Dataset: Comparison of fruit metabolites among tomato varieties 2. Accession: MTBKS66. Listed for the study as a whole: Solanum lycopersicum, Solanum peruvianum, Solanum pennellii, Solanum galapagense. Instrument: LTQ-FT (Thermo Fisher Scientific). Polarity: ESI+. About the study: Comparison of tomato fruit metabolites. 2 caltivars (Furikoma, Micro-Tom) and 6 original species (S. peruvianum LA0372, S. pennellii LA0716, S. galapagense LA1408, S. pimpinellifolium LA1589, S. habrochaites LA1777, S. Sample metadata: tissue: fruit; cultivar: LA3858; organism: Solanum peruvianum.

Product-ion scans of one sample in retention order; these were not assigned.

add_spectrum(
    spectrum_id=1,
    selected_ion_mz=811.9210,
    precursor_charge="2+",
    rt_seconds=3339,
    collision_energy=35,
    mz_values=np.array([666.6812, 680.2098, 680.9498, 722.8528, 723.6147, 728.5895, 736.7259, 737.3519, 737.9732, 788.9998, 794.5789, 1165.5309, 1166.5253, 1223.5692]),
    intensity_values=np.array([208, 280, 677, 103, 165, 86, 564, 999, 348, 320, 131, 150, 192, 89])
)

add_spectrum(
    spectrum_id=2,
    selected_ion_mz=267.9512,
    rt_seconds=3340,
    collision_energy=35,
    mz_values=np.array([166.0987, 167.0747, 176.0602, 202.0477, 204.0945, 239.9872]),
    intensity_values=np.array([69, 43, 47, 171, 355, 999])
)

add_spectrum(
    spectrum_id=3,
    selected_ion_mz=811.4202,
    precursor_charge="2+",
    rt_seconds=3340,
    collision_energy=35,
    mz_values=np.array([666.2643, 667.0535, 680.1813, 680.9444, 722.7761, 736.7679, 737.4487, 788.5209, 793.5854, 1066.5029, 1164.6605, 1165.5750, 1166.6326, 1222.4929]),
    intensity_values=np.array([129, 57, 450, 195, 106, 999, 358, 223, 99, 80, 103, 178, 55, 91])
)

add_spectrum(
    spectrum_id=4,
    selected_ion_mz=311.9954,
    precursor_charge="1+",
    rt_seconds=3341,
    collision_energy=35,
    mz_values=np.array([176.9862, 204.0521, 205.9403, 211.1749, 246.0338, 247.0618, 248.0558, 249.1331, 269.9338, 283.9637]),
    intensity_values=np.array([60, 172, 76, 59, 541, 86, 280, 52, 484, 999])
)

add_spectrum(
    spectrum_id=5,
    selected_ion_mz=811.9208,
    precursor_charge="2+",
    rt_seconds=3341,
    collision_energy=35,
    mz_values=np.array([666.2383, 666.9395, 680.3215, 681.0475, 723.3735, 736.8962, 737.5428, 788.9712, 794.1041, 1164.5591, 1165.5400, 1166.4493, 1222.6069, 1223.6089]),
    intensity_values=np.array([96, 149, 414, 442, 214, 714, 999, 309, 151, 78, 131, 213, 84, 92])
)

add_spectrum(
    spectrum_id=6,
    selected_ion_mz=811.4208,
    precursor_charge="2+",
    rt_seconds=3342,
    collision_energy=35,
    mz_values=np.array([666.2661, 679.8307, 680.4551, 723.1439, 736.7831, 737.4839, 788.2922, 788.9675, 793.7040, 1066.4899, 1164.5491, 1165.5359, 1166.4941, 1222.4850]),
    intensity_values=np.array([163, 98, 526, 158, 999, 332, 181, 93, 97, 92, 83, 183, 55, 88])
)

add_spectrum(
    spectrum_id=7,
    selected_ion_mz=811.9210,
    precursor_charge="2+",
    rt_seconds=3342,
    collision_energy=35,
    mz_values=np.array([666.9575, 680.5482, 681.4230, 723.2680, 724.0045, 736.6735, 737.4667, 788.9738, 794.1640, 1065.5015, 1164.4591, 1165.4867, 1166.5016, 1223.5491]),
    intensity_values=np.array([94, 521, 85, 124, 58, 304, 999, 247, 128, 48, 55, 123, 164, 68])
)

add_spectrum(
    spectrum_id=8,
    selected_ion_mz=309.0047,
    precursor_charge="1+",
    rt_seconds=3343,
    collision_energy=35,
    mz_values=np.array([176.0057, 201.9691, 203.0760, 209.0829, 210.0914, 244.0387, 245.0175, 246.0365, 265.9178, 266.9722, 280.0789, 281.0718, 281.9994]),
    intensity_values=np.array([60, 126, 187, 72, 96, 107, 949, 147, 99, 358, 117, 999, 44])
)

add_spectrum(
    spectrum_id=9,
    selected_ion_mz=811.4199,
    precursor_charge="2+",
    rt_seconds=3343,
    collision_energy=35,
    mz_values=np.array([666.2274, 680.2728, 681.0524, 722.7851, 736.4246, 737.0674, 788.4862, 793.5538, 1066.4747, 1164.4727, 1165.4937, 1166.4524, 1221.6340, 1222.5660]),
    intensity_values=np.array([139, 457, 172, 101, 264, 999, 235, 115, 62, 60, 180, 62, 50, 75])
)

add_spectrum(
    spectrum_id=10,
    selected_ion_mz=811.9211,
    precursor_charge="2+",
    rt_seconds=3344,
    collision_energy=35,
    mz_values=np.array([666.3455, 667.0490, 680.3163, 681.0425, 723.2195, 728.6006, 736.9187, 737.5726, 788.9278, 794.1385, 1066.4531, 1165.5045, 1166.4849, 1223.6190]),
    intensity_values=np.array([87, 129, 367, 439, 201, 87, 629, 999, 287, 169, 71, 129, 204, 83])
)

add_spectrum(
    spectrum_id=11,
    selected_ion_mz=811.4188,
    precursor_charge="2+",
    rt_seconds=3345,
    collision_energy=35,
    mz_values=np.array([666.5899, 680.2408, 680.9694, 722.7724, 728.0710, 736.7802, 737.3849, 738.0533, 788.5464, 793.6297, 1066.4303, 1164.5150, 1165.5458, 1222.5339]),
    intensity_values=np.array([133, 432, 131, 122, 60, 999, 265, 56, 239, 87, 73, 82, 168, 85])
)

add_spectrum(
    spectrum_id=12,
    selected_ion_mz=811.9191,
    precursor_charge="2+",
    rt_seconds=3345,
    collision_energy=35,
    mz_values=np.array([666.7624, 680.3939, 681.0482, 723.2692, 728.5375, 736.6494, 737.4576, 788.8533, 789.5677, 794.0524, 1067.4252, 1164.5377, 1165.5417, 1166.4597]),
    intensity_values=np.array([164, 278, 334, 143, 71, 317, 999, 218, 59, 111, 56, 58, 132, 148])
)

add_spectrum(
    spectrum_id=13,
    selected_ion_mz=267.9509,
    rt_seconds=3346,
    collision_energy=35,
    mz_values=np.array([166.1708, 176.0171, 201.9661, 204.0616, 239.9348]),
    intensity_values=np.array([60, 45, 190, 385, 999])
)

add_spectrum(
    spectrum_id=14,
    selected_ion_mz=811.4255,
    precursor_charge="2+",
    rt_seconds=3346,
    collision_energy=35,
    mz_values=np.array([666.5085, 680.3864, 722.7521, 723.5892, 736.7915, 737.4533, 788.3912, 789.1219, 793.6411, 1066.4839, 1164.5449, 1165.4896, 1166.5104, 1222.5762]),
    intensity_values=np.array([129, 629, 120, 46, 999, 303, 140, 55, 120, 67, 98, 194, 48, 80])
)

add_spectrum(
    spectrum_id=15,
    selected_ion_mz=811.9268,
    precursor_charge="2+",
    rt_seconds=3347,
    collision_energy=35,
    mz_values=np.array([666.9685, 680.1825, 680.9293, 723.5078, 736.7578, 737.6497, 788.9066, 794.1573, 1067.5958, 1164.4835, 1165.5220, 1166.5869, 1222.6389, 1223.6427]),
    intensity_values=np.array([93, 221, 447, 127, 460, 999, 240, 119, 72, 55, 99, 135, 66, 82])
)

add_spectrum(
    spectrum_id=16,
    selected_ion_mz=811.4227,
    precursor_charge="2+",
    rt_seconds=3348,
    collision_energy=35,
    mz_values=np.array([666.2048, 680.2238, 680.8957, 722.8312, 736.7563, 737.5090, 788.3073, 789.0289, 793.8509, 1065.4902, 1066.4585, 1164.4966, 1165.4872, 1222.5027]),
    intensity_values=np.array([147, 444, 184, 110, 999, 337, 185, 113, 141, 66, 78, 94, 197, 80])
)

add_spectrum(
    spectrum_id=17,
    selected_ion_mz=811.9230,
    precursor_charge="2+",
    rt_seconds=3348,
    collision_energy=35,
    mz_values=np.array([666.8853, 679.8243, 680.8233, 723.2578, 737.1325, 737.9380, 788.9685, 794.1732, 1066.5518, 1067.4734, 1164.6570, 1165.6379, 1166.5033, 1223.5002]),
    intensity_values=np.array([79, 74, 512, 109, 999, 185, 188, 113, 55, 54, 54, 96, 113, 60])
)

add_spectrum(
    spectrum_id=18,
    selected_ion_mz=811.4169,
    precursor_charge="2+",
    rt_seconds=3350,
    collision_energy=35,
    mz_values=np.array([666.2264, 680.2797, 680.9321, 722.8454, 736.7908, 737.4968, 788.5712, 793.2119, 794.0016, 802.0979, 1066.5284, 1164.5422, 1165.5216, 1222.5764]),
    intensity_values=np.array([137, 500, 151, 180, 999, 400, 331, 69, 112, 74, 96, 112, 209, 92])
)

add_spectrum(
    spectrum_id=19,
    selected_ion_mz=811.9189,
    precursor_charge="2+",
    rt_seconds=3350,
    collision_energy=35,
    mz_values=np.array([666.1690, 666.9675, 680.2132, 680.9898, 723.1480, 736.6511, 737.4281, 789.0026, 793.7732, 794.4293, 1066.4005, 1165.4980, 1166.5374, 1223.4937]),
    intensity_values=np.array([72, 120, 195, 462, 141, 363, 999, 272, 54, 104, 55, 99, 126, 73])
)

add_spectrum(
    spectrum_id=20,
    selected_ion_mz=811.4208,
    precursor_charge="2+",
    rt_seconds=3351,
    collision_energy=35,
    mz_values=np.array([666.2011, 680.1898, 680.9203, 722.7637, 736.9503, 737.9683, 788.5201, 793.7177, 1066.3970, 1164.4152, 1165.4813, 1166.5930, 1221.5671, 1222.4589]),
    intensity_values=np.array([112, 346, 131, 99, 999, 64, 214, 77, 85, 78, 188, 60, 48, 50])
)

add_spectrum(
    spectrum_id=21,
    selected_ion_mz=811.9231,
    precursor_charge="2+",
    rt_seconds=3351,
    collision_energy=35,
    mz_values=np.array([666.2246, 666.9827, 680.3437, 681.0223, 723.5676, 728.5279, 736.8055, 737.4956, 789.0051, 794.4620, 1067.4885, 1164.5471, 1165.5210, 1166.5107]),
    intensity_values=np.array([79, 109, 351, 348, 140, 58, 499, 999, 287, 94, 77, 68, 145, 175])
)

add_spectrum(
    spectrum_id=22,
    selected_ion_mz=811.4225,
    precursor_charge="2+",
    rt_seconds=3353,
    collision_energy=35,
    mz_values=np.array([666.5060, 680.2116, 680.9934, 722.7919, 736.7604, 737.4644, 788.2950, 788.9855, 793.2863, 794.0178, 1066.4867, 1164.4785, 1165.4836, 1222.5872]),
    intensity_values=np.array([142, 491, 154, 137, 999, 307, 180, 83, 62, 86, 70, 88, 215, 81])
)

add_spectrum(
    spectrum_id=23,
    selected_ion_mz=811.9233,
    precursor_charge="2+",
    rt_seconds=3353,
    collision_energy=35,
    mz_values=np.array([666.1998, 666.8732, 680.1378, 680.9567, 723.4922, 736.7741, 737.5217, 788.8544, 794.1789, 1067.4290, 1165.5679, 1166.4792, 1222.5419, 1223.5696]),
    intensity_values=np.array([67, 130, 251, 431, 184, 512, 999, 216, 115, 66, 115, 157, 67, 77])
)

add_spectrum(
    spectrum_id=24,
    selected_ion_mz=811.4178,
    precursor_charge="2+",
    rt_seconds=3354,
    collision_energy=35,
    mz_values=np.array([666.2465, 680.4059, 722.8135, 736.9282, 737.9103, 788.5134, 793.8360, 1065.4415, 1066.4934, 1164.4436, 1165.5337, 1222.5225]),
    intensity_values=np.array([157, 534, 90, 999, 67, 203, 115, 47, 77, 75, 133, 62])
)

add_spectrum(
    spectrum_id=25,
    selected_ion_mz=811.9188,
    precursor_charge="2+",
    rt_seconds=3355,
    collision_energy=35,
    mz_values=np.array([666.3895, 667.0030, 680.1264, 680.9788, 723.2984, 737.1451, 737.9683, 789.0152, 794.5107, 1066.5071, 1164.5425, 1165.5210, 1166.5211, 1223.5493]),
    intensity_values=np.array([100, 102, 240, 444, 203, 999, 257, 200, 116, 66, 75, 96, 159, 97])
)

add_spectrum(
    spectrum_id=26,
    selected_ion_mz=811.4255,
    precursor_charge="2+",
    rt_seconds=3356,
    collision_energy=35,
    mz_values=np.array([666.2059, 680.2536, 680.9846, 722.8454, 727.6992, 728.3293, 736.7960, 737.5588, 788.5171, 793.6825, 1066.5184, 1164.5117, 1165.5110, 1222.4785]),
    intensity_values=np.array([151, 546, 171, 143, 51, 47, 999, 342, 275, 122, 76, 94, 247, 99])
)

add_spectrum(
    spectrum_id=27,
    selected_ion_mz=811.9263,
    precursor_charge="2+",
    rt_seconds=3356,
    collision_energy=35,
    mz_values=np.array([666.8136, 680.6157, 681.3748, 722.8205, 723.6027, 736.6629, 737.4565, 789.0228, 794.1918, 1066.4343, 1164.5468, 1165.5524, 1166.4794, 1223.5540]),
    intensity_values=np.array([146, 586, 74, 50, 89, 293, 999, 189, 120, 49, 67, 86, 139, 60])
)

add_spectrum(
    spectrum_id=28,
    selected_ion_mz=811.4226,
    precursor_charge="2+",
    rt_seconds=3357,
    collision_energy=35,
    mz_values=np.array([666.4260, 680.2950, 681.0173, 722.9785, 728.1256, 736.9607, 788.5686, 793.4324, 794.1410, 1066.4930, 1164.5098, 1165.5121, 1166.5674, 1222.5156]),
    intensity_values=np.array([116, 381, 95, 109, 63, 999, 162, 52, 66, 54, 49, 156, 42, 57])
)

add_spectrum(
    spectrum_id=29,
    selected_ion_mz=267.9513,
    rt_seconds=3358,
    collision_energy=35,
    mz_values=np.array([166.0894, 202.0491, 203.9960, 239.9768]),
    intensity_values=np.array([53, 153, 336, 999])
)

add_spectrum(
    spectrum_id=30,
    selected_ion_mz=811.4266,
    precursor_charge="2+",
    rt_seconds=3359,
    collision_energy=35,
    mz_values=np.array([666.2010, 680.2499, 681.0154, 722.7383, 728.0851, 736.7487, 737.4684, 788.2985, 788.9821, 793.8746, 1066.4452, 1164.6379, 1165.5491, 1222.5829]),
    intensity_values=np.array([123, 499, 159, 120, 69, 999, 293, 158, 70, 85, 77, 107, 180, 72])
)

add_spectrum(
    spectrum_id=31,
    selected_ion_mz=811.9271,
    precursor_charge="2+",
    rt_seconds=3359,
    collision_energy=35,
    mz_values=np.array([667.0148, 679.9673, 680.7267, 681.4135, 723.2358, 736.6182, 737.4655, 788.8214, 789.4289, 794.1124, 1164.7443, 1165.7129, 1166.5654, 1223.6023]),
    intensity_values=np.array([119, 131, 373, 133, 150, 327, 999, 184, 61, 132, 81, 123, 123, 70])
)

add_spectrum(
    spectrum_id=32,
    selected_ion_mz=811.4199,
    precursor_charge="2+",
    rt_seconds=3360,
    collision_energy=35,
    mz_values=np.array([666.2095, 679.8232, 680.5437, 723.0026, 728.0496, 736.4865, 737.1004, 788.5222, 793.5975, 1066.4729, 1164.5151, 1165.5667, 1166.5555, 1222.5105]),
    intensity_values=np.array([131, 165, 600, 171, 97, 479, 999, 233, 117, 67, 89, 204, 60, 91])
)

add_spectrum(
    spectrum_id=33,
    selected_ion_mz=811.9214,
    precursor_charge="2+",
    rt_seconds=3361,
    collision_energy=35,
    mz_values=np.array([666.1993, 666.9615, 680.2559, 680.9611, 723.2190, 737.1591, 738.0789, 788.9116, 794.5087, 1066.5255, 1165.5559, 1166.5513, 1222.6283, 1223.5725]),
    intensity_values=np.array([57, 71, 175, 364, 121, 999, 146, 195, 50, 45, 117, 126, 41, 65])
)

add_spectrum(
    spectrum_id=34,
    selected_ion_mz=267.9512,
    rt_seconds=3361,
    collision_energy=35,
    mz_values=np.array([166.0514, 167.1019, 176.0249, 201.9869, 204.0864, 239.9543]),
    intensity_values=np.array([72, 45, 44, 188, 412, 999])
)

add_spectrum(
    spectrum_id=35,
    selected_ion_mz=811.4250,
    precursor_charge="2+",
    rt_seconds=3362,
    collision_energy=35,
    mz_values=np.array([666.1348, 680.2251, 680.9954, 722.8502, 736.7589, 737.4677, 788.2952, 788.9637, 794.1244, 1066.5470, 1164.5072, 1165.4946, 1166.5403, 1222.4868]),
    intensity_values=np.array([99, 424, 131, 107, 999, 325, 132, 66, 82, 98, 75, 179, 65, 89])
)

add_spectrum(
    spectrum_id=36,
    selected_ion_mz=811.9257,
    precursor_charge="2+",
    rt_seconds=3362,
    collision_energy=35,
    mz_values=np.array([666.3537, 667.0687, 680.1797, 680.9512, 723.2481, 736.9102, 737.5832, 788.8114, 789.4755, 794.1658, 1067.4196, 1165.5728, 1166.5270, 1223.5017]),
    intensity_values=np.array([75, 95, 273, 580, 201, 674, 999, 258, 100, 154, 84, 123, 199, 64])
)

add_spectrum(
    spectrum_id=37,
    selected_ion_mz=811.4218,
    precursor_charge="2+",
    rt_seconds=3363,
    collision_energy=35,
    mz_values=np.array([666.1939, 680.2325, 680.9658, 722.7584, 736.9348, 737.9050, 788.3264, 789.1207, 794.1784, 1066.4539, 1164.5880, 1165.5769, 1166.5269, 1222.6204]),
    intensity_values=np.array([93, 403, 123, 100, 999, 63, 129, 58, 45, 62, 103, 121, 52, 55])
)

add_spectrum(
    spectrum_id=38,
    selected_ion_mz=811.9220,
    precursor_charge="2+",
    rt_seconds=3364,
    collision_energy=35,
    mz_values=np.array([666.1799, 667.0494, 680.0977, 680.8990, 723.6301, 728.4142, 737.1898, 738.0034, 788.9668, 794.1713, 1067.6172, 1165.4916, 1166.4915, 1223.4189]),
    intensity_values=np.array([56, 70, 148, 370, 90, 48, 999, 145, 190, 110, 56, 87, 115, 64])
)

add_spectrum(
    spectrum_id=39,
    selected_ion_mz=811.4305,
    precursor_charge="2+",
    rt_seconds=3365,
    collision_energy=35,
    mz_values=np.array([666.2156, 679.8045, 680.4768, 722.7969, 728.0845, 736.7567, 737.4848, 788.3611, 789.0386, 794.1248, 1066.5044, 1164.5146, 1165.5413, 1222.5198]),
    intensity_values=np.array([123, 142, 557, 109, 66, 999, 293, 167, 57, 90, 92, 87, 210, 98])
)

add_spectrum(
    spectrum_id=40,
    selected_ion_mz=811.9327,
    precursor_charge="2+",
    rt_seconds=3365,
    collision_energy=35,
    mz_values=np.array([666.3311, 667.0196, 680.2006, 680.9839, 723.2012, 737.1536, 737.8999, 789.0106, 794.4160, 802.7389, 1165.5586, 1166.5398, 1222.6022, 1223.5693]),
    intensity_values=np.array([56, 65, 218, 337, 130, 999, 171, 213, 83, 48, 130, 135, 60, 62])
)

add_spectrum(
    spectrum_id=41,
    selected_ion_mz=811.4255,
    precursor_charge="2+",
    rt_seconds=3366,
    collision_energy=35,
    mz_values=np.array([666.1567, 680.2122, 680.9507, 722.8231, 728.1155, 736.7282, 737.4246, 788.5089, 794.0579, 1066.5433, 1164.5646, 1165.5139, 1166.4775, 1222.5139]),
    intensity_values=np.array([122, 533, 184, 157, 68, 999, 522, 292, 80, 100, 87, 197, 83, 97])
)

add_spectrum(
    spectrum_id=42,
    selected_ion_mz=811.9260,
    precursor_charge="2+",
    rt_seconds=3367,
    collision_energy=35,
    mz_values=np.array([666.9126, 680.5528, 681.4103, 723.3705, 728.6597, 736.8789, 737.5856, 738.6063, 789.0150, 794.1757, 1066.4937, 1165.4923, 1166.5371, 1223.5555]),
    intensity_values=np.array([153, 623, 93, 151, 87, 607, 999, 71, 266, 165, 62, 110, 204, 80])
)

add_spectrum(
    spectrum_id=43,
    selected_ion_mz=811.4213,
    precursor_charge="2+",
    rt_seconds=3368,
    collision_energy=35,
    mz_values=np.array([666.4059, 680.2169, 680.9799, 722.9864, 728.0848, 736.7800, 737.4706, 788.5629, 793.9949, 1066.4934, 1164.5499, 1165.5251, 1166.5957, 1222.5341]),
    intensity_values=np.array([163, 539, 150, 165, 64, 999, 333, 225, 98, 86, 83, 201, 69, 95])
)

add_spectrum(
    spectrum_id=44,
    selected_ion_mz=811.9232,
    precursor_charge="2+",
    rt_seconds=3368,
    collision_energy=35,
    mz_values=np.array([667.0003, 680.1133, 680.9349, 723.3983, 736.7050, 737.3075, 737.9234, 789.1168, 794.4606, 1067.3967, 1164.4845, 1165.6040, 1166.5741, 1223.4564]),
    intensity_values=np.array([127, 301, 576, 161, 424, 999, 248, 404, 122, 85, 82, 129, 149, 86])
)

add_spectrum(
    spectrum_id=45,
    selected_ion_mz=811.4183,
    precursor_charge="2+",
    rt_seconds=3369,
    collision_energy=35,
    mz_values=np.array([666.4926, 679.9188, 680.5344, 723.0446, 736.9205, 788.5408, 793.6972, 1066.4651, 1164.5488, 1165.5321, 1166.4441, 1222.5566]),
    intensity_values=np.array([115, 121, 360, 128, 999, 182, 82, 70, 62, 147, 54, 73])
)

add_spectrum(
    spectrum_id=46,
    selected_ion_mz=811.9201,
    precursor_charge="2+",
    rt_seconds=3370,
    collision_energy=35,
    mz_values=np.array([666.6973, 680.2297, 680.9678, 722.6863, 723.3962, 736.8876, 737.5577, 788.9977, 794.0131, 1066.5028, 1164.5549, 1165.5742, 1166.5514, 1223.5134]),
    intensity_values=np.array([146, 296, 593, 69, 122, 719, 999, 310, 163, 70, 66, 157, 195, 85])
)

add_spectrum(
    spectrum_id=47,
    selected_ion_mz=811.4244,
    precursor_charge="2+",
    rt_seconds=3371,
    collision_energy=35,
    mz_values=np.array([666.3415, 680.2685, 680.9677, 723.0660, 728.1740, 736.7637, 737.4979, 788.3474, 788.9593, 793.5460, 1066.3931, 1164.6058, 1165.5149, 1222.4719]),
    intensity_values=np.array([145, 424, 167, 131, 89, 999, 279, 157, 60, 98, 78, 96, 199, 104])
)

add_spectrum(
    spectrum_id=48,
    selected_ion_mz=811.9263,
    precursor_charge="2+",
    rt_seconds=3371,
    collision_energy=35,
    mz_values=np.array([666.1031, 666.9346, 680.1829, 680.7880, 681.4825, 723.2076, 736.2610, 737.3548, 789.0088, 1066.4204, 1067.5884, 1165.5085, 1166.4775, 1223.5287]),
    intensity_values=np.array([57, 120, 166, 307, 76, 70, 102, 999, 205, 61, 51, 102, 114, 68])
)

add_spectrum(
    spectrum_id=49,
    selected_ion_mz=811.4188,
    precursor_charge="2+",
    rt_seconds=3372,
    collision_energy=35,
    mz_values=np.array([666.2524, 667.0449, 679.8781, 680.6292, 722.8549, 736.9330, 737.9147, 788.5424, 794.0707, 1066.4960, 1164.4939, 1165.5601, 1166.6294, 1222.6021]),
    intensity_values=np.array([84, 42, 55, 409, 108, 999, 69, 148, 64, 53, 69, 148, 44, 56])
)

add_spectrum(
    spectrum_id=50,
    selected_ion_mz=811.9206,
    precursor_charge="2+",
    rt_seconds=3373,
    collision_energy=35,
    mz_values=np.array([666.8922, 680.1846, 680.8794, 681.5663, 722.8779, 723.6921, 736.8892, 737.5638, 788.9949, 794.4902, 1067.7673, 1165.5187, 1166.5192, 1223.4908]),
    intensity_values=np.array([240, 294, 464, 128, 80, 124, 704, 999, 311, 130, 78, 133, 215, 98])
)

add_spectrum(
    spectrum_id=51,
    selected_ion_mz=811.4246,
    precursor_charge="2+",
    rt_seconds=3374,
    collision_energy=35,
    mz_values=np.array([666.5027, 680.2531, 680.9639, 722.7570, 728.0206, 736.7800, 737.4442, 788.2543, 789.1608, 793.7256, 1066.4758, 1164.5791, 1165.5537, 1222.5212]),
    intensity_values=np.array([149, 467, 165, 121, 62, 999, 278, 197, 74, 106, 76, 84, 198, 94])
)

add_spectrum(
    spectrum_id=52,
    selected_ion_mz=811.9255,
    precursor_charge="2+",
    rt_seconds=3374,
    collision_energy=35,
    mz_values=np.array([666.2010, 666.9801, 680.1680, 680.9963, 723.5196, 736.7719, 737.6431, 788.9649, 793.8922, 794.5754, 1164.5405, 1165.5216, 1166.5190, 1223.5674]),
    intensity_values=np.array([59, 123, 206, 423, 154, 418, 999, 278, 69, 97, 54, 127, 191, 76])
)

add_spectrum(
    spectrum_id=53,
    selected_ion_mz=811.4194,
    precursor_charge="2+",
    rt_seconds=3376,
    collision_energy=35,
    mz_values=np.array([666.2416, 680.2811, 681.1237, 723.0634, 736.9238, 737.9234, 788.5207, 793.8240, 1066.4977, 1164.4982, 1165.5430, 1166.5769, 1222.6553]),
    intensity_values=np.array([98, 389, 106, 100, 999, 52, 184, 105, 65, 76, 156, 41, 61])
)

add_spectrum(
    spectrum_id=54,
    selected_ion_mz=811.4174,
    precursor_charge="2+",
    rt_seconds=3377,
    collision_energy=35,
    mz_values=np.array([666.5121, 679.7256, 680.4783, 722.9230, 736.7992, 737.5502, 788.5129, 793.3851, 794.0563, 1066.5396, 1164.6692, 1165.5652, 1166.6311, 1222.5865]),
    intensity_values=np.array([178, 131, 579, 179, 999, 378, 192, 76, 65, 94, 108, 184, 66, 77])
)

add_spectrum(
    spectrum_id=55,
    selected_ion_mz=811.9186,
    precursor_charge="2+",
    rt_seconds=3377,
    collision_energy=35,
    mz_values=np.array([666.6987, 680.2333, 680.9766, 722.8112, 723.5245, 728.5974, 736.7651, 737.3946, 738.0864, 788.9487, 794.1534, 1066.4873, 1165.4980, 1166.5286]),
    intensity_values=np.array([153, 293, 529, 68, 140, 91, 421, 999, 215, 316, 150, 80, 148, 195])
)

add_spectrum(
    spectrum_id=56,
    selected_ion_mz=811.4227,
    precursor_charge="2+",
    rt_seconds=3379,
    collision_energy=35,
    mz_values=np.array([666.3773, 680.2590, 680.9634, 722.7963, 728.0150, 736.7623, 737.4626, 788.3408, 788.9429, 793.8521, 1066.4640, 1164.3997, 1165.5062, 1222.5404]),
    intensity_values=np.array([154, 551, 186, 145, 67, 999, 319, 174, 79, 80, 95, 82, 212, 82])
)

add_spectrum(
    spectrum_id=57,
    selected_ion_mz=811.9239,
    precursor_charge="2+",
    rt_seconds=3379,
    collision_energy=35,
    mz_values=np.array([666.1790, 666.8085, 680.6578, 681.4866, 722.6362, 723.3323, 736.6622, 737.4410, 788.9104, 794.5538, 1066.6433, 1165.5283, 1166.5739, 1223.4955]),
    intensity_values=np.array([78, 104, 510, 110, 71, 131, 298, 999, 227, 77, 63, 122, 162, 65])
)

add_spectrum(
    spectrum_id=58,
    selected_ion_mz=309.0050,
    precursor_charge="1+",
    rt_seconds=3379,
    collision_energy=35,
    mz_values=np.array([175.0723, 176.0922, 202.0084, 203.0187, 209.0945, 210.1006, 244.1989, 245.0810, 246.1064, 265.9266, 266.9583, 280.1192, 281.0258]),
    intensity_values=np.array([54, 69, 113, 205, 89, 115, 105, 881, 144, 114, 327, 107, 999])
)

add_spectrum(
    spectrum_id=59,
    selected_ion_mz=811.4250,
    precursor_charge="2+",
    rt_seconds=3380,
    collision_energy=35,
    mz_values=np.array([666.2336, 679.9152, 680.5630, 723.0372, 736.8252, 737.5256, 788.5227, 793.9998, 802.0909, 1066.4724, 1164.7249, 1165.6096, 1166.5062, 1222.5281]),
    intensity_values=np.array([142, 144, 473, 142, 999, 217, 217, 84, 51, 59, 99, 149, 52, 70])
)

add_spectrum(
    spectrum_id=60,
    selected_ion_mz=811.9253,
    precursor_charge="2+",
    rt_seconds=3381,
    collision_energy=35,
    mz_values=np.array([666.8580, 680.2142, 680.9763, 723.2444, 736.7568, 737.4941, 738.3441, 788.9785, 794.3231, 1066.5392, 1165.5923, 1166.5736, 1222.6348, 1223.5676]),
    intensity_values=np.array([172, 270, 412, 141, 405, 999, 66, 238, 110, 64, 127, 132, 50, 81])
)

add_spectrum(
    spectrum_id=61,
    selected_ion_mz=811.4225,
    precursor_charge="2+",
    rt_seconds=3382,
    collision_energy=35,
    mz_values=np.array([666.7410, 680.2375, 681.0806, 723.1319, 736.7410, 737.5095, 788.3349, 789.0478, 793.3797, 794.0865, 1066.4729, 1164.6012, 1165.6340, 1222.5867]),
    intensity_values=np.array([93, 531, 194, 226, 999, 364, 186, 98, 90, 78, 81, 98, 250, 83])
)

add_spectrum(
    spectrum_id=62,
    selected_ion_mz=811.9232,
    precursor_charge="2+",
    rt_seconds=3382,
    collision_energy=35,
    mz_values=np.array([666.1934, 666.9462, 680.2393, 680.9794, 723.2344, 736.8253, 737.4913, 789.0269, 794.4645, 1067.5682, 1164.5942, 1165.5012, 1166.5574, 1223.5664]),
    intensity_values=np.array([65, 122, 258, 437, 180, 443, 999, 301, 96, 54, 74, 121, 155, 60])
)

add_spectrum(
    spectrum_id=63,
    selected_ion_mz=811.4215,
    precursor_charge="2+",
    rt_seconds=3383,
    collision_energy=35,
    mz_values=np.array([666.3834, 680.2122, 680.9415, 722.7996, 723.5433, 736.7764, 737.4852, 788.3559, 789.0970, 794.1189, 1066.4583, 1164.4622, 1165.4695, 1222.5463]),
    intensity_values=np.array([118, 473, 184, 107, 65, 999, 263, 141, 90, 93, 85, 84, 192, 92])
)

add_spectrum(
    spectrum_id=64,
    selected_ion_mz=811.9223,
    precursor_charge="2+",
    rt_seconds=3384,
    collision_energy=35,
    mz_values=np.array([666.1730, 666.8678, 680.1202, 680.8229, 681.5112, 723.5479, 736.7374, 737.5082, 789.0142, 793.8622, 794.6105, 1164.6460, 1165.5872, 1166.4639]),
    intensity_values=np.array([66, 83, 224, 384, 106, 125, 412, 999, 268, 70, 107, 71, 113, 153])
)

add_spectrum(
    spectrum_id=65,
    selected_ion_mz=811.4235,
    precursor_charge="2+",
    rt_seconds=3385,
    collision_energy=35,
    mz_values=np.array([666.4838, 680.3594, 722.8031, 723.6057, 736.9619, 788.5275, 793.3392, 794.1736, 995.5165, 1066.6243, 1164.4893, 1165.5508, 1166.6057, 1222.5845]),
    intensity_values=np.array([62, 399, 98, 56, 999, 185, 54, 65, 42, 53, 51, 131, 43, 70])
)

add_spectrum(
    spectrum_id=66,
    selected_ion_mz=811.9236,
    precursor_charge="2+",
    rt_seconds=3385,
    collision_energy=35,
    mz_values=np.array([666.2447, 666.9697, 680.1386, 681.0041, 722.7742, 723.6526, 736.8228, 737.5128, 788.7964, 789.4642, 794.0270, 1165.5216, 1166.5588, 1223.5901]),
    intensity_values=np.array([70, 124, 292, 493, 72, 125, 540, 999, 202, 77, 111, 98, 187, 100])
)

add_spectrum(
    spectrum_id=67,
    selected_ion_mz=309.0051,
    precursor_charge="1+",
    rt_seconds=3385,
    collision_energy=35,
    mz_values=np.array([175.0524, 175.9875, 201.9943, 203.0695, 209.1119, 210.1505, 244.2032, 245.0510, 246.0951, 265.9767, 267.0651, 280.0287, 281.0205]),
    intensity_values=np.array([43, 52, 106, 194, 80, 92, 117, 847, 128, 93, 279, 97, 999])
)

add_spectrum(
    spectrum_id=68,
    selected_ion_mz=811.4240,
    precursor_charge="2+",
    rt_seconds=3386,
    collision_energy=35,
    mz_values=np.array([666.5227, 679.8338, 680.4562, 722.8973, 736.7608, 737.5040, 788.3781, 789.1022, 793.9779, 1066.5131, 1164.4915, 1165.4949, 1166.5079, 1222.5211]),
    intensity_values=np.array([135, 77, 500, 150, 999, 328, 174, 69, 65, 78, 80, 198, 69, 72])
)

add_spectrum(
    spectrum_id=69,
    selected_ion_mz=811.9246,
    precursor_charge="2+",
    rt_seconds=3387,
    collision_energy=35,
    mz_values=np.array([666.7261, 679.9518, 680.7144, 681.3731, 723.2101, 728.4682, 736.8035, 737.5023, 789.0164, 794.2326, 1066.4944, 1165.6367, 1166.5559, 1223.5768]),
    intensity_values=np.array([80, 136, 569, 102, 171, 96, 483, 999, 318, 176, 75, 124, 139, 77])
)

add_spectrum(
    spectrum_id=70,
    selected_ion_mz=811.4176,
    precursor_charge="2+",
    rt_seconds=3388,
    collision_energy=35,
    mz_values=np.array([666.2515, 680.2596, 680.9969, 722.9003, 736.7526, 737.5315, 788.5289, 793.2131, 794.1024, 1066.4529, 1164.5691, 1165.5542, 1166.5135, 1222.5509]),
    intensity_values=np.array([150, 482, 175, 121, 999, 263, 194, 70, 101, 73, 107, 207, 52, 78])
)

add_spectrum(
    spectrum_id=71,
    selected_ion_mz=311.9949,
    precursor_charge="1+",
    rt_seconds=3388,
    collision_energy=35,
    mz_values=np.array([176.9899, 178.9832, 203.9488, 205.9872, 210.1086, 211.1212, 246.0257, 247.0490, 248.0445, 249.0438, 269.9516, 283.9638]),
    intensity_values=np.array([52, 40, 188, 95, 53, 62, 569, 99, 303, 53, 507, 999])
)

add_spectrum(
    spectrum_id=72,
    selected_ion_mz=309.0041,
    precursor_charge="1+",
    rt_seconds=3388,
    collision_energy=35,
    mz_values=np.array([176.1013, 202.0277, 203.0831, 209.1358, 210.1273, 244.0001, 245.0675, 246.1108, 265.9940, 267.0455, 280.1982, 281.0496]),
    intensity_values=np.array([55, 105, 204, 76, 89, 78, 906, 128, 118, 274, 126, 999])
)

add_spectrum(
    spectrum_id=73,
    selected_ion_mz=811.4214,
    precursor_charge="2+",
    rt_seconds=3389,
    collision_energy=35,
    mz_values=np.array([666.2729, 680.2250, 681.0300, 722.7838, 728.0190, 736.3354, 737.0093, 788.5059, 793.5502, 1066.4224, 1164.5083, 1165.5341, 1166.5277, 1222.5431]),
    intensity_values=np.array([106, 396, 154, 120, 62, 117, 999, 210, 81, 74, 73, 157, 49, 70])
)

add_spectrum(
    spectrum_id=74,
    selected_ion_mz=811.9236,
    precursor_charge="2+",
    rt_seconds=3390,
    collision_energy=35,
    mz_values=np.array([666.1359, 666.9890, 680.2307, 681.0055, 723.1938, 736.6558, 737.4467, 789.0402, 794.1625, 1066.5320, 1164.5381, 1165.4700, 1166.4784, 1223.5734]),
    intensity_values=np.array([63, 105, 204, 365, 109, 280, 999, 214, 99, 44, 46, 95, 140, 61])
)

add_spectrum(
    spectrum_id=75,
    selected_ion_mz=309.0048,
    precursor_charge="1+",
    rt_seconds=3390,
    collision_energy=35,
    mz_values=np.array([174.9292, 176.0710, 201.9645, 203.0432, 209.2314, 210.1819, 244.1411, 245.0729, 246.1697, 265.9280, 266.9242, 280.2044, 281.0562]),
    intensity_values=np.array([49, 75, 124, 216, 74, 98, 124, 955, 144, 127, 310, 175, 999])
)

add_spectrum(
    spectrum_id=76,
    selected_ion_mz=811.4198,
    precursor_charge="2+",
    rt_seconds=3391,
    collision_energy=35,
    mz_values=np.array([666.2180, 679.9708, 680.5922, 722.9747, 728.0092, 736.9333, 737.9152, 788.5412, 793.5405, 1066.4272, 1164.5413, 1165.5469, 1222.4741]),
    intensity_values=np.array([114, 170, 307, 137, 60, 999, 45, 200, 69, 65, 76, 156, 67])
)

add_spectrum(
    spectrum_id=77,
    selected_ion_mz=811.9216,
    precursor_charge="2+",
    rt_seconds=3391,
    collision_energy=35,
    mz_values=np.array([666.2595, 667.0521, 679.9431, 680.7203, 681.4824, 723.5602, 736.8639, 737.5655, 788.8755, 794.1104, 1067.5513, 1165.5787, 1166.5408, 1223.5627]),
    intensity_values=np.array([100, 140, 194, 725, 151, 173, 826, 999, 294, 177, 97, 165, 232, 108])
)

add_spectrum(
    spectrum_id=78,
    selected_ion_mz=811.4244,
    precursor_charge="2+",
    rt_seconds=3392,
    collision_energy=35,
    mz_values=np.array([666.1934, 680.3552, 722.7527, 723.5902, 728.0760, 736.7722, 737.4883, 788.5054, 793.5926, 802.0722, 1066.4448, 1164.6533, 1165.5701, 1222.4851]),
    intensity_values=np.array([144, 663, 117, 64, 78, 999, 360, 212, 72, 76, 65, 103, 206, 106])
)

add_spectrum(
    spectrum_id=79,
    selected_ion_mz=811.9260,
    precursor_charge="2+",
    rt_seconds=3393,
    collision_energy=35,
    mz_values=np.array([666.2429, 667.0092, 680.2593, 681.0410, 722.6043, 723.3774, 736.6849, 737.4485, 789.0092, 793.8437, 794.5148, 802.7476, 1165.5332, 1166.5752]),
    intensity_values=np.array([73, 117, 208, 366, 56, 101, 310, 999, 300, 62, 67, 51, 122, 116])
)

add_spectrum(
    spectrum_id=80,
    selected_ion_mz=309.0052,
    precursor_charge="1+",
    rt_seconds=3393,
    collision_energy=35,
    mz_values=np.array([175.0482, 176.0302, 201.9910, 203.0844, 209.1782, 210.2055, 244.0878, 245.0281, 246.0171, 266.0159, 267.0212, 280.2186, 281.0486]),
    intensity_values=np.array([63, 49, 101, 182, 66, 93, 111, 884, 108, 116, 332, 114, 999])
)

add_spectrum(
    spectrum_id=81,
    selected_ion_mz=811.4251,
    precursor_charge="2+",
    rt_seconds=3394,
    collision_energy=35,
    mz_values=np.array([666.2481, 680.4052, 722.9434, 728.1097, 736.8470, 737.4947, 788.5372, 793.3198, 794.1036, 1066.5518, 1164.6206, 1165.5433, 1166.5085, 1222.5708]),
    intensity_values=np.array([117, 524, 125, 59, 999, 260, 201, 50, 64, 71, 67, 169, 72, 81])
)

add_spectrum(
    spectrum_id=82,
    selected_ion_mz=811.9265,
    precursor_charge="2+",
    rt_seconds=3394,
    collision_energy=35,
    mz_values=np.array([666.7844, 679.8301, 680.7082, 681.3994, 723.3039, 728.6011, 736.7473, 737.4650, 788.9498, 793.9988, 1066.5677, 1165.5554, 1166.5372, 1223.6782]),
    intensity_values=np.array([91, 63, 487, 94, 145, 90, 450, 999, 326, 126, 59, 122, 146, 59])
)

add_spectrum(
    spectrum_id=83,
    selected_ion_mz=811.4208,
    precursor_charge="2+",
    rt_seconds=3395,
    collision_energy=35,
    mz_values=np.array([666.2039, 666.9492, 680.2062, 680.9863, 722.8469, 736.7768, 737.4821, 788.5514, 794.0657, 1066.4705, 1164.4966, 1165.5414, 1166.6012, 1222.5181]),
    intensity_values=np.array([143, 66, 476, 139, 127, 999, 319, 210, 91, 88, 85, 219, 69, 89])
)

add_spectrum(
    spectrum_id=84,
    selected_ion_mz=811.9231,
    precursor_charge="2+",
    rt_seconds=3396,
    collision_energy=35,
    mz_values=np.array([666.8287, 680.1607, 680.9547, 723.1279, 736.6611, 737.4191, 738.3761, 789.0015, 794.1627, 1164.7212, 1165.5398, 1166.4010, 1222.5371, 1223.5830]),
    intensity_values=np.array([84, 263, 454, 162, 310, 999, 59, 207, 124, 80, 136, 125, 65, 77])
)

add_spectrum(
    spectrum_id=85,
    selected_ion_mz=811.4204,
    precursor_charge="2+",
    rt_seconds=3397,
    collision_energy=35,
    mz_values=np.array([666.1688, 680.3864, 722.9409, 728.0548, 736.3375, 736.9730, 737.9888, 788.5307, 793.5319, 1066.4794, 1164.5903, 1165.4823, 1166.6000, 1222.5997]),
    intensity_values=np.array([147, 567, 130, 45, 112, 999, 49, 207, 95, 67, 53, 210, 52, 78])
)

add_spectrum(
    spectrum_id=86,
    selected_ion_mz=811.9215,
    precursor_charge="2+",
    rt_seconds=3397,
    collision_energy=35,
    mz_values=np.array([666.0347, 667.0104, 680.2195, 680.9776, 722.7767, 723.5471, 736.7305, 737.4705, 789.0000, 793.8245, 794.5183, 1165.5027, 1166.5280, 1223.4275]),
    intensity_values=np.array([67, 87, 298, 386, 65, 136, 364, 999, 233, 71, 94, 94, 141, 64])
)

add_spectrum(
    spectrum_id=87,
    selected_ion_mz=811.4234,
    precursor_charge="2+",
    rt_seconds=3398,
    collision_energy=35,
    mz_values=np.array([666.2393, 680.2807, 680.9636, 722.7634, 736.7632, 737.4666, 788.5046, 793.6589, 1065.4860, 1066.4325, 1164.5505, 1165.5033, 1166.6228, 1222.5831]),
    intensity_values=np.array([128, 547, 195, 124, 999, 327, 258, 115, 49, 67, 82, 204, 64, 87])
)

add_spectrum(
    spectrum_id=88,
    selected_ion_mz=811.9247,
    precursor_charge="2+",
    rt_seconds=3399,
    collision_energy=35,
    mz_values=np.array([666.1883, 667.0143, 680.3380, 681.0471, 722.8914, 723.6086, 736.8117, 737.5312, 788.9628, 793.7310, 794.4215, 1165.5227, 1166.4854, 1223.5624]),
    intensity_values=np.array([87, 113, 352, 405, 83, 116, 435, 999, 263, 60, 95, 119, 152, 59])
)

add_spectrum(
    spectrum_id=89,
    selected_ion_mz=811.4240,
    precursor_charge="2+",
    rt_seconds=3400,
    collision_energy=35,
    mz_values=np.array([666.2044, 666.9417, 680.2629, 681.0412, 723.0012, 736.7745, 737.5905, 788.5159, 793.7687, 1066.4844, 1164.6327, 1165.5093, 1166.4252, 1222.6747]),
    intensity_values=np.array([132, 66, 584, 131, 175, 999, 399, 180, 120, 82, 102, 161, 75, 50])
)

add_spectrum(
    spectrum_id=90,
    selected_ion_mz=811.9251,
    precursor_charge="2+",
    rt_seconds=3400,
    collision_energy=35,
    mz_values=np.array([666.7061, 680.1638, 680.8447, 681.5155, 723.3036, 736.8205, 737.4894, 788.8375, 789.5589, 794.1422, 1165.5328, 1166.5474, 1222.4978, 1223.5835]),
    intensity_values=np.array([144, 219, 483, 86, 170, 514, 999, 244, 100, 125, 159, 173, 94, 99])
)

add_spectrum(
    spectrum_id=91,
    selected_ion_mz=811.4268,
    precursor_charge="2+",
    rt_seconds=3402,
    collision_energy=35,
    mz_values=np.array([666.4804, 680.3029, 681.0487, 722.9814, 728.0709, 736.7908, 737.4908, 788.3473, 789.0818, 1066.4761, 1164.4729, 1165.5189, 1166.4095, 1222.4523]),
    intensity_values=np.array([122, 544, 162, 146, 68, 999, 355, 159, 105, 93, 73, 178, 69, 81])
)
